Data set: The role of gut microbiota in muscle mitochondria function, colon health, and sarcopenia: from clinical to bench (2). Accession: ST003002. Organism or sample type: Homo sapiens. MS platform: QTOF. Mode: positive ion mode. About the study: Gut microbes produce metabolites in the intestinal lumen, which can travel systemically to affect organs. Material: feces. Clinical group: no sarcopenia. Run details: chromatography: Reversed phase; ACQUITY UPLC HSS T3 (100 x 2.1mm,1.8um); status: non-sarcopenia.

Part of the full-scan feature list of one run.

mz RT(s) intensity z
182.1 49 2.5e3 -
144.1 50 6.5e3 -
101.1 50 5.2e3 -
143.1 50 5.0e3 -
166.1 50 4.0e3 1
161.1 50 3.0e3 -
182.1 50 2.8e3 -
146.1 50 2.4e5 1
165.1 50 1.2e5 1
160.1 50 9.9e4 1
160.1 50 6.5e4 1
147.1 50 9.1e3 1
132.1 50 6.6e3 -
128.1 50 3.7e3 -
84.1 51 1.1e4 1
118.1 51 5.3e3 -
157.1 51 3.9e3 1
176.1 51 2.1e3 -
130.1 51 1.4e4 1
175.1 51 7.8e3 1
186.1 51 6.3e3 -
101.1 51 4.3e3 -
173.2 51 3.9e3 -
217.2 51 2.5e3 1
246.1 51 2.2e3 -
224.1 51 1.9e3 -
146.1 52 1.3e5 -
166.1 52 4.6e3 1
241.0 52 2.4e3 -
203.1 53 3.8e3 -
255.0 54 4.0e4 1
239.0 54 2.9e4 1
177.0 54 2.4e4 -
161.0 54 7.9e3 1
90.0 54 4.4e3 -
129.0 54 3.8e3 -
205.2 54 2.3e3 -
82.5 54 2.2e3 -
112.1 54 8.3e3 -
95.1 54 4.1e3 -
188.2 54 3.6e3 -
104.1 55 1.9e4 -
241.0 55 3.1e3 1
101.0 55 2.9e3 -
165.1 56 1.7e4 -
185.1 56 2.3e3 -
102.1 57 3.1e4 1
84.1 57 2.4e4 1
98.0 57 7.9e3 -
137.0 57 3.0e3 -
213.1 57 2.1e3 1
161.1 57 4.6e4 1
143.1 57 3.0e4 1
144.1 57 1.0e4 1
132.1 57 3.4e3 -
126.1 57 2.8e3 -
72.1 58 2.3e4 1
165.1 58 1.4e4 -
100.1 58 3.6e3 -
118.1 58 2.7e3 -
64.0 58 3.0e3 -
203.2 58 2.7e3 -
140.1 58 2.6e3 -
90.5 58 2.5e3 -
186.1 58 2.0e3 -
201.2 59 4.0e3 1
130.1 59 3.5e3 -
160.1 59 1.1e5 -
154.1 59 1.6e4 -
132.1 59 3.9e3 -
95.1 59 3.8e3 -
79.0 60 4.5e5 1
252.0 60 6.0e3 1
265.1 60 4.1e3 1
122.1 60 3.6e3 -
59.0 60 2.6e3 -
193.0 60 2.5e3 -
146.1 61 3.2e5 1
146.2 61 1.1e5 1
147.1 61 1.5e4 -
179.1 61 1.2e4 1
101.1 61 7.0e3 -
86.1 62 6.6e4 1
175.1 62 2.2e4 1
157.1 62 9.6e3 -
144.1 62 3.3e3 1
158.1 62 3.1e3 -
171.1 62 8.5e3 1
114.1 62 2.7e3 -
128.1 63 8.4e3 -
145.1 64 2.4e3 -
187.2 64 6.2e3 -
139.1 64 4.0e3 -
168.1 65 1.1e4 1
165.1 65 2.9e3 1
173.2 65 2.6e4 -
230.2 65 7.2e3 1
922.0 66 1.7e5 1
96.0 66 2.2e3 -
204.1 66 4.2e3 1
